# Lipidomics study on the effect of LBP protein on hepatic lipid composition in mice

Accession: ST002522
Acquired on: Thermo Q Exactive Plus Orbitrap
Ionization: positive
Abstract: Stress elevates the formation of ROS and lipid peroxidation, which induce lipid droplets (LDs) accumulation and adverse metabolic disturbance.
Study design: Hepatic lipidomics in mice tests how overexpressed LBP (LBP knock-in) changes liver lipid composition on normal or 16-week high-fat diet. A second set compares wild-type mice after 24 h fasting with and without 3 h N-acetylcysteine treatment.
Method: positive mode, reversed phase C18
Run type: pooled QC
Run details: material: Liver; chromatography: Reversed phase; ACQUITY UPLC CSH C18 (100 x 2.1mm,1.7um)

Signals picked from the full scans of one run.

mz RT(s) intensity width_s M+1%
629.516 719 4.8e6 7 42
596.601 719 1.9e6 7 43
770.608 719 1.8e6 7 61
1197.802 719 7.4e5 7 72
675.537 719 6.0e5 5 -
670.581 719 3.6e5 4 -
645.490 720 9.8e5 7 44
625.564 720 9.3e5 7 -
568.569 723 1.2e6 7 34
850.674 723 9.9e5 8 62
1171.787 723 8.3e5 7 72
590.552 723 6.8e5 7 -
1149.805 723 3.8e5 6 84
799.673 724 8.5e6 7 49
774.638 724 3.0e6 6 49
821.655 724 2.2e6 7 49
717.545 724 2.0e6 7 55
712.590 724 1.7e6 7 53
796.625 724 4.6e5 6 52
733.520 724 4.2e5 6 -
480.516 726 5.2e6 7 36
707.505 726 5.1e6 7 50
714.608 726 3.7e6 6 52
743.584 726 1.7e6 14 50
1206.799 726 1.3e6 11 74
1211.754 726 9.5e5 10 70
1189.773 726 8.9e5 10 72
846.640 726 6.8e5 7 -
916.684 726 6.0e5 7 77
1233.736 726 4.6e5 11 59
824.657 727 4.4e6 7 54
806.610 727 2.8e6 7 48
738.629 727 1.4e6 12 46
847.634 727 8.0e5 10 55
767.662 727 5.6e5 10 26
645.549 727 5.2e5 11 -
870.708 727 4.3e5 15 61
629.515 729 4.1e6 7 -
782.610 729 2.9e6 7 53
624.560 729 2.1e6 8 -
876.806 729 1.0e6 8 -
804.592 729 9.4e5 11 -
622.617 729 7.7e5 5 46
828.592 729 6.6e5 8 49
852.805 729 4.9e5 8 -
772.620 729 3.8e5 9 -
822.605 729 3.6e5 5 -
631.521 729 3.6e5 7 -
678.571 729 3.5e5 9 -
798.640 729 3.3e5 11 -
520.512 730 1.0e7 5 35
709.521 730 3.8e6 7 47
716.623 730 2.3e6 7 55
890.667 730 1.8e6 7 59
828.651 730 1.3e6 7 73
628.569 730 1.2e6 5 41
671.566 730 7.2e5 7 -
794.647 730 4.9e5 8 -
588.575 730 4.3e5 7 -
612.597 730 4.2e5 7 43
542.493 730 4.1e5 7 -
785.236 731 3.3e6 7 39
786.255 731 1.9e6 5 71
655.532 731 1.7e6 8 39
760.159 731 1.2e6 5 -
650.576 731 1.2e6 8 48
760.305 731 1.1e6 5 -
606.585 731 1.1e6 7 42
743.202 731 9.6e5 5 -
744.203 731 7.6e5 5 -
288.923 731 6.6e5 22 -
745.200 731 6.3e5 7 -
798.605 733 1.7e6 7 60
562.559 733 1.1e6 7 41
652.556 733 4.8e5 7 54
704.563 733 4.2e5 5 -
735.558 733 3.7e5 8 -
602.552 734 2.3e6 7 39
580.569 734 2.0e6 7 40
269.228 734 1.2e6 8 -
744.631 734 9.8e5 7 50
563.446 734 7.6e5 5 -
820.586 734 5.8e5 7 -
523.453 734 5.8e5 5 -
226.953 734 5.8e5 22 -
541.464 734 4.9e5 5 -
301.547 734 4.8e5 12 -
824.620 735 1.1e6 7 59
785.571 735 7.2e5 11 -
480.517 736 1.4e6 7 -
796.670 736 3.8e5 6 -
774.543 736 3.4e5 7 49
780.594 738 6.7e6 7 54
730.578 738 2.2e6 10 47
802.576 738 2.1e6 7 49
850.678 738 1.8e6 7 48
719.563 738 1.2e6 8 51
828.697 738 9.6e5 7 59
824.559 738 9.0e5 7 51
752.562 738 7.1e5 10 57
769.599 739 3.3e6 14 50
800.656 739 1.9e6 7 51
654.584 739 8.3e5 6 -
632.602 739 5.8e5 7 -
824.663 741 2.5e6 5 52
802.683 741 1.6e6 7 57
792.676 741 1.2e6 14 59
795.613 741 7.6e5 11 48
625.520 741 5.2e5 6 -
822.636 741 3.8e5 6 54
752.643 741 3.4e5 5 -
838.633 742 6.5e6 8 50
812.619 742 4.8e6 7 -
764.644 742 3.9e6 13 52
903.659 742 3.6e6 7 49
972.739 742 2.2e6 7 63
994.722 742 1.6e6 7 60
770.653 742 1.4e6 8 46
864.649 742 1.1e6 8 -
775.674 742 6.1e5 5 -
854.608 742 5.7e5 7 -
629.555 742 5.1e5 8 -
646.582 742 4.8e5 5 -
1648.350 743 4.2e6 4 -
836.172 743 2.2e6 5 -
832.662 743 1.3e6 5 -
913.611 743 7.8e5 5 -
209.165 743 7.4e5 5 -
551.507 743 6.9e5 6 52
706.579 743 6.1e5 5 -
426.321 743 5.3e5 6 -
203.419 745 9.2e6 6 13
851.643 745 9.1e6 6 51
842.668 745 7.4e6 10 53
203.425 745 6.3e6 6 13
1242.513 745 5.4e6 5 80
203.669 745 4.6e6 6 -
203.675 745 3.2e6 6 -
841.149 745 1.6e6 5 -
1638.359 745 1.5e6 4 -
208.914 745 1.5e6 6 -
806.573 745 1.3e6 19 -
1649.854 745 1.3e6 5 -
208.920 745 8.9e5 5 -
1247.992 745 7.0e5 5 -
892.684 746 4.3e6 7 55
591.499 746 3.6e6 9 36
1480.211 746 9.2e5 4 -
1600.352 747 6.1e6 6 103
946.724 747 3.1e6 6 73
1221.352 747 3.1e6 6 98
683.505 747 2.8e6 5 -
690.607 747 2.6e6 6 -
586.544 747 1.7e6 7 34
361.275 747 1.2e6 6 -
281.249 747 4.8e5 5 -
204.160 747 4.7e5 7 -
341.306 748 6.2e6 6 22
645.549 748 4.7e6 5 54
688.591 748 4.0e6 6 49
714.608 748 2.9e6 6 49
1220.349 748 2.4e6 6 -
732.595 748 2.1e6 6 52
301.543 748 1.8e6 14 -
1216.498 748 1.6e6 8 -
627.537 748 8.2e5 6 -
807.575 748 7.1e5 19 -
631.624 748 6.3e5 13 -
866.668 750 8.6e6 7 59
633.489 750 7.3e6 7 41
1212.039 750 7.0e6 7 88
819.699 750 5.5e6 7 46
595.533 750 3.2e6 6 51
782.611 750 3.2e6 6 60
1404.180 750 3.2e6 7 99
251.202 750 9.1e5 321 -
202.411 750 8.0e5 8 -
825.628 751 4.5e6 9 50
1596.313 751 1.4e6 6 -
202.416 751 7.3e5 7 -
202.662 751 5.9e5 7 -
277.217 751 5.1e5 132 -
1238.055 752 6.0e6 6 90
1597.322 752 2.4e6 7 31
1202.986 752 2.1e6 6 125
814.637 752 1.9e6 6 90
756.593 752 1.1e6 4 -
840.706 752 8.6e5 4 -
621.549 753 5.8e6 7 50
1430.192 753 2.3e6 12 106
604.606 753 2.1e6 12 36
887.595 753 8.7e5 4 -
839.705 753 7.9e5 6 -
667.610 754 2.1e6 6 41
877.643 754 1.7e6 6 42
1040.342 754 1.7e6 5 94
705.500 754 1.1e6 6 -
711.518 755 2.2e6 6 52
738.628 755 6.0e5 14 -
761.224 755 5.6e5 13 -
689.523 755 3.7e5 7 -
868.680 756 3.2e6 12 57
890.664 756 6.7e5 5 49
601.521 756 6.7e5 5 -
698.258 756 3.9e5 4 -
903.658 758 6.9e5 7 -
1023.702 759 6.6e5 5 -
1018.745 759 6.1e5 8 69
598.563 759 3.9e5 5 -
758.610 760 2.4e6 6 48
780.592 760 4.5e5 6 48
728.600 760 3.8e5 4 -
806.611 760 3.5e5 6 -
842.667 762 7.6e6 6 52
746.612 762 7.2e6 6 48
685.521 762 3.4e6 7 51
692.623 762 1.7e6 7 53
629.554 762 1.2e6 8 42
1290.082 762 1.2e6 7 101
864.650 762 1.1e6 6 50
367.322 762 8.1e5 6 -
770.655 762 5.3e5 5 -
737.534 762 5.2e5 7 49
751.566 762 3.9e5 7 -
750.559 762 3.6e5 9 -
749.552 762 3.4e5 5 -
337.275 763 3.6e6 5 21
341.307 763 3.5e6 8 26
796.587 763 2.7e6 8 47
748.589 763 1.8e6 6 43
269.228 763 1.7e6 6 24
494.532 763 1.6e6 6 31
647.564 763 1.1e6 6 41
641.585 763 9.8e5 6 -
818.569 763 8.1e5 8 43
263.238 763 5.1e5 10 -
822.601 763 4.9e5 10 50
611.612 763 4.5e5 5 -
770.570 763 3.9e5 8 42
860.331 763 3.8e5 6 74
652.629 763 3.7e5 5 -
668.613 763 3.3e5 5 -
566.553 764 2.9e6 8 48
800.621 764 2.7e6 9 60
707.706 764 2.0e6 5 49
721.722 764 1.8e6 5 47
1263.118 764 1.4e6 8 72
658.558 764 1.2e6 6 39
664.636 764 1.1e6 6 30
285.223 764 1.1e6 6 -
411.401 764 9.4e5 5 34
850.638 764 8.0e5 8 59
428.427 764 6.3e5 5 -
481.475 764 6.2e5 6 -
667.675 764 5.7e5 8 -
678.655 764 5.0e5 5 54
693.690 764 4.2e5 5 -
665.661 764 3.8e5 5 -
782.653 765 9.2e5 6 46
1237.099 765 9.2e5 6 78
788.620 765 7.6e5 16 -
226.953 765 4.3e5 24 -
534.527 765 4.0e5 5 -
681.691 767 1.9e6 6 52
695.706 767 1.9e6 5 50
638.622 767 1.4e6 6 23
1236.161 767 7.4e5 5 -
782.610 767 5.4e5 8 -
288.923 767 4.8e5 25 -
639.644 767 3.5e5 8 -
792.675 768 2.9e6 7 53
463.450 768 2.3e6 5 29
1210.145 768 1.7e6 5 72
632.541 768 1.5e6 6 44
652.639 768 4.6e5 5 -
653.633 768 3.9e5 9 -
824.621 769 1.9e6 8 56
1262.176 769 1.2e6 11 87
848.643 769 1.0e6 7 48
855.744 769 4.0e5 8 -
900.656 769 3.9e5 5 -
846.601 769 3.8e5 5 -
815.704 771 7.0e6 7 54
684.574 771 1.8e6 7 41
837.686 771 1.6e6 7 65
693.546 771 1.1e6 7 47
733.722 771 1.0e6 7 70
628.606 772 1.1e7 7 44
690.655 772 1.5e6 7 30
688.592 772 1.3e6 7 51
1314.209 772 1.3e6 5 -
747.738 772 1.2e6 7 45
1023.701 772 9.5e5 7 55
1452.262 772 9.4e5 5 98
1018.746 772 8.9e5 7 58
695.562 772 8.8e5 17 -
704.670 772 5.3e5 5 -
705.667 772 4.9e5 7 -
1046.774 772 4.6e5 7 -
691.676 772 4.3e5 7 -
830.666 772 4.2e5 17 -
766.659 773 5.4e6 7 51
822.627 773 2.2e6 7 46
604.604 773 1.5e6 8 -
829.729 773 9.3e5 4 56
874.638 773 8.3e5 7 53
1288.192 773 7.1e5 5 -
201.660 773 3.9e5 7 -
868.623 773 3.5e5 5 70
789.688 775 9.5e6 8 47
811.669 775 2.0e6 5 49
1426.245 775 7.2e5 4 100
742.601 775 4.4e5 5 -
804.650 775 3.6e5 7 -
602.590 776 8.8e6 7 43
598.562 776 1.7e6 5 41
658.558 776 1.2e6 7 50
707.706 776 8.9e5 7 -
1289.133 776 6.5e5 7 100
868.682 776 5.9e5 7 -
628.556 776 5.4e5 26 -
722.726 776 4.8e5 5 -
213.165 776 3.9e5 7 -
752.644 776 3.6e5 20 -
664.591 777 1.1e7 7 47
827.704 777 3.5e6 8 49
685.520 777 2.5e6 7 41
692.622 777 1.2e6 5 38
647.565 777 6.9e5 5 47
522.446 777 6.4e5 7 54
737.534 777 3.4e5 5 -
960.738 779 8.5e5 7 62
982.721 779 6.5e5 7 63
732.618 780 2.6e6 7 51
737.573 780 2.3e6 5 48
654.570 780 1.8e6 7 -
760.649 780 9.5e5 7 61
849.686 780 9.1e5 8 39
659.526 780 8.1e5 5 -
681.547 780 7.6e5 5 -
753.547 780 5.9e5 5 56
682.601 780 5.7e5 5 49
833.714 781 5.8e6 7 60
855.697 781 2.2e6 7 48
690.607 781 1.1e6 19 55
676.590 781 7.6e5 7 -
880.684 781 6.4e5 5 -
743.709 781 5.9e5 7 -
687.647 781 4.6e5 5 -
832.625 781 4.2e5 7 -
839.643 783 4.6e6 7 50
200.419 783 2.3e6 7 13
824.172 783 2.3e6 7 22
1624.351 783 1.7e6 5 -
200.425 783 1.4e6 7 -
1602.368 783 1.3e6 5 -
631.531 783 1.2e6 9 37
1224.011 783 1.2e6 5 143
200.669 783 1.2e6 7 -
828.646 783 7.6e5 7 89
959.646 783 7.5e5 9 63
205.914 783 7.1e5 7 -
200.675 783 6.6e5 7 -
820.662 783 6.3e5 5 110
854.656 783 4.9e5 7 101
860.734 783 4.8e5 7 -
205.920 783 4.2e5 7 -
440.835 783 4.0e5 5 -
808.625 783 3.9e5 5 -
921.637 783 3.9e5 9 -
862.638 783 3.6e5 5 90
900.606 783 3.5e5 7 -
206.165 783 3.5e5 5 -
891.658 784 4.4e6 9 55
776.657 784 2.0e6 7 40
626.575 784 7.3e5 8 56
885.641 784 7.3e5 8 70
901.612 784 6.9e5 8 53
881.628 784 6.5e5 12 37
828.692 784 5.1e5 5 50
858.165 784 5.0e5 7 -
922.643 784 4.8e5 7 -
1018.748 784 4.3e5 5 78
969.600 784 3.3e5 7 -
740.645 785 1.9e6 13 55
745.600 785 1.9e6 13 55
655.572 785 8.6e5 12 38
672.597 785 8.3e5 6 43
878.704 785 6.2e5 6 55
716.624 785 5.3e5 8 -
657.546 787 1.6e6 5 -
677.551 787 1.1e6 6 -
652.591 787 9.2e5 8 52
817.220 787 8.2e5 5 83
805.658 787 3.3e5 13 -
859.255 788 5.9e6 6 69
794.691 788 5.3e6 13 49
787.588 788 3.0e6 13 55
208.058 788 2.7e6 6 -
208.308 788 2.2e6 6 44
